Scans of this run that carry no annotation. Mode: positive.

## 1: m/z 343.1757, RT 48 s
# MAJOR [33-100%]
105.0332	163.0753
# MODERATE [8-33%]
164.0780
# MINOR [0-8%]
93.0732	110.0744	117.0699	133.0864	181.0835	183.1021	199.0569	281.1279	287.1368	305.1173	341.2040

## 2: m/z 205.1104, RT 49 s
# MAJOR [33-100%]
188.0709
# MODERATE [8-33%]
118.0647	144.0801	146.0600	189.0725
# MINOR [0-8%]
115.0555	117.0578	130.0646	132.0816	142.0646	143.0717	147.0615	159.0905	170.0617

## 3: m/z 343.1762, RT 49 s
# MAJOR [33-100%]
105.0328	163.0756
# MODERATE [8-33%]
150.1744	164.0802	183.1025	211.1456	263.0213	320.6536
# MINOR [0-8%]
94.0714	106.0363	130.0856	133.0837	209.0879	327.1623

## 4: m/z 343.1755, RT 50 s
# MAJOR [33-100%]
163.0757
# MODERATE [8-33%]
105.0334	164.0791
# MINOR [0-8%]
133.0902	139.1172	165.0816	171.0621	183.1003	202.1319	249.1506	299.0942	317.0147	319.0535	327.2022

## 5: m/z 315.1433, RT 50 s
# MAJOR [33-100%]
149.0602
# MODERATE [8-33%]
105.0331	106.0380	150.0634
# MINOR [0-8%]
148.8689	148.8931	189.0430	207.0659	209.0746	243.1336	268.2708	285.0384	305.1070	313.1341

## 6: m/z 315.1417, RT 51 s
# MAJOR [33-100%]
149.0596
# MODERATE [8-33%]
105.0321	150.0626	161.1441
# MINOR [0-8%]
129.1029	142.9373	181.1290	183.1075	190.0969	199.1776	201.1292	248.0941	270.1237	273.0134

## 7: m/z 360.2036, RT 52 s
# MAJOR [33-100%]
105.0340	163.0752
# MODERATE [8-33%]
164.0781
# MINOR [0-8%]
102.0514	106.0361	118.0670	133.0915	141.0217	143.0919	149.0533	199.0654	221.1106	314.1397	358.1352

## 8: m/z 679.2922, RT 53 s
# MAJOR [33-100%]
337.1031	365.1356
# MODERATE [8-33%]
366.1401
# MINOR [0-8%]
143.1038	288.1552	338.1068	344.1756	383.9398	441.3606	453.0657	485.5802	498.0758	514.6040	566.0951

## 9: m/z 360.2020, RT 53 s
# MAJOR [33-100%]
105.0340	163.0753
# MODERATE [8-33%]
164.0791
# MINOR [0-8%]
106.0792	117.9925	163.0477	165.0901	170.0572	186.0941	188.0711	205.0938	230.0762	233.0655	311.0464

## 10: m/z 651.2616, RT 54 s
# MAJOR [33-100%]
337.1044
# MODERATE [8-33%]
306.1613	338.1069	339.1180
# MINOR [0-8%]
175.0743	206.1058	285.0519	336.6522	387.0589	405.9137	406.0219	499.5901	512.6057	621.8818

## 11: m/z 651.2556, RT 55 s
# MAJOR [33-100%]
337.1039
# MODERATE [8-33%]
163.0757	205.0939	338.1055
# MINOR [0-8%]
110.0682	215.1426	262.9763	295.1566	299.1803	312.1521	326.8497	339.1144	365.1324	442.1131

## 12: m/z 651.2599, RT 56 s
# MAJOR [33-100%]
337.1030
# MODERATE [8-33%]
338.1111	365.1365
# MINOR [0-8%]
139.0470	188.0766	287.1168	305.2044	311.1939	375.0360	478.0829	483.0996	491.2752	509.0918	531.5074

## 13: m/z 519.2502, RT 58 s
# MAJOR [33-100%]
188.0723	205.0963
# MODERATE [8-33%]
115.0480	118.0689	143.0756	146.0598	170.0599	206.0973	207.1018	337.0982	365.1405
# MINOR [0-8%]
132.0774	437.6845	498.4864

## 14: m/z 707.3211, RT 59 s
# MAJOR [33-100%]
365.1367
# MODERATE [8-33%]
337.1011	366.1383	367.1412	369.1184	477.1051
# MINOR [0-8%]
105.0375	221.0737	231.1784	277.0229	284.8774	343.9361	463.1255	520.6315

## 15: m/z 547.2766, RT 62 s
# MAJOR [33-100%]
188.0712	205.0967
# MODERATE [8-33%]
132.0774	142.0640	144.0807	146.0615	170.0547	189.0738	206.0975	233.0763	324.8864	337.1020	338.1068
# MINOR [0-8%]
364.9475

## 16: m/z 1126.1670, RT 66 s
# MAJOR [33-100%]
188.0684	205.0962	922.0100
# MODERATE [8-33%]
146.0612	159.0894	189.0728	206.0997	923.0189
# MINOR [0-8%]
115.0522	198.0064	485.0500	565.5132	664.9852	776.3624

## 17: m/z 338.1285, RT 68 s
# MAJOR [33-100%]
105.0374	127.1072	128.0527	151.1138	158.0821	169.0888	175.0768	183.0956	196.0695	199.0961	221.9612	253.0855	257.2428	322.1183

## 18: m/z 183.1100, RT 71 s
# MAJOR [33-100%]
95.0865	95.9707	97.9689	121.0091	121.0988	123.0425	123.0798	125.0608	133.0300	140.0545	155.0720	165.0877	167.1067	170.0592

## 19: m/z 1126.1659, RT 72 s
# MAJOR [33-100%]
188.0699	205.0973	922.0145
# MODERATE [8-33%]
146.0605	189.0726	206.1000	923.0114
# MINOR [0-8%]
132.0821	159.0963	384.1191	421.2576	496.0370	789.9799	796.9393

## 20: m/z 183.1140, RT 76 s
# MAJOR [33-100%]
97.0664	97.9683	113.9639	125.0617	153.0539	159.9684	165.0897	167.1075
# MODERATE [8-33%]
111.9870	119.0536	125.0979	138.0309	140.0544	149.0459

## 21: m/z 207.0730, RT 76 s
# MAJOR [33-100%]
146.0610	188.0704
# MODERATE [8-33%]
115.0536	116.0584	117.0566	118.0653	130.0666	142.0673	144.0818	147.0637	159.0903	189.0735
# MINOR [0-8%]
143.0712	205.0949

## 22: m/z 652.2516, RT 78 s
# MAJOR [33-100%]
337.1048
# MODERATE [8-33%]
338.1103	339.1053
# MINOR [0-8%]
255.0282	272.1083	273.0790	297.1168	365.1293	379.1551	398.9457	490.0063	516.1451	584.1125	604.6346

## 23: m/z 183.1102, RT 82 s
# MAJOR [33-100%]
97.9680	99.0425	123.0771	125.0589	129.0512	137.0937	138.0638	141.9599	153.0574	159.9695	164.0671	165.0565	165.0878
# MODERATE [8-33%]
112.9569

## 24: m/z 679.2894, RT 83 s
# MAJOR [33-100%]
337.1039	365.1356
# MODERATE [8-33%]
338.1018	366.1376
# MINOR [0-8%]
112.9949	146.0584	163.0678	212.0824	240.0555	275.0472	358.1612	364.9471	503.1109	554.6486

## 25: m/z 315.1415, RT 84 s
# MAJOR [33-100%]
149.0596
# MODERATE [8-33%]
105.0331	150.0617
# MINOR [0-8%]
106.0402	132.1001	163.1212	197.0786	199.1438	231.1630	249.0406	276.1100	281.1011	297.1510	313.1190

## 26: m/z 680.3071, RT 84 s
# MAJOR [33-100%]
337.1046	365.1356
# MODERATE [8-33%]
338.1085	366.1374
# MINOR [0-8%]
151.0356	222.9665	237.0003	297.0585	337.0643	339.0016	450.9984	480.5503	588.0688	598.1498

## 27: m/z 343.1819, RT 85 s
# MAJOR [33-100%]
105.0337	163.0754
# MODERATE [8-33%]
106.0363	164.0775	183.1006
# MINOR [0-8%]
139.1125	151.0723	165.0823	181.0861	185.0891	255.0822	306.1670	309.1976	341.2623

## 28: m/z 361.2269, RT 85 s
# MAJOR [33-100%]
163.0750
# MODERATE [8-33%]
105.0340	164.0781	230.1145
# MINOR [0-8%]
106.0346	107.0417	118.0486	133.0571	165.0823	167.0732	180.1135	200.0793	243.1304	307.1035

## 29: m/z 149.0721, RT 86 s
# MAJOR [33-100%]
105.0354
# MODERATE [8-33%]
106.0648	115.0065	115.0714	118.0442	118.9662	123.0802	131.0069	131.0807	132.0003	133.0823	139.0351	139.0702	147.0405

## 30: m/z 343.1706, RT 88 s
# MAJOR [33-100%]
105.0326	163.0753
# MODERATE [8-33%]
106.0381	164.0773
# MINOR [0-8%]
104.9986	170.0518	183.0977	187.0307	201.0787	213.1231	285.0246	313.1992	326.1162	341.2646

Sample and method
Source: Homo sapiens
Mass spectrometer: maXis
Study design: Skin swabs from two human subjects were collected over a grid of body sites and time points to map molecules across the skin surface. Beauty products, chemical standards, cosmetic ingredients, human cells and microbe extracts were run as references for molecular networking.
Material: skin swab
Study: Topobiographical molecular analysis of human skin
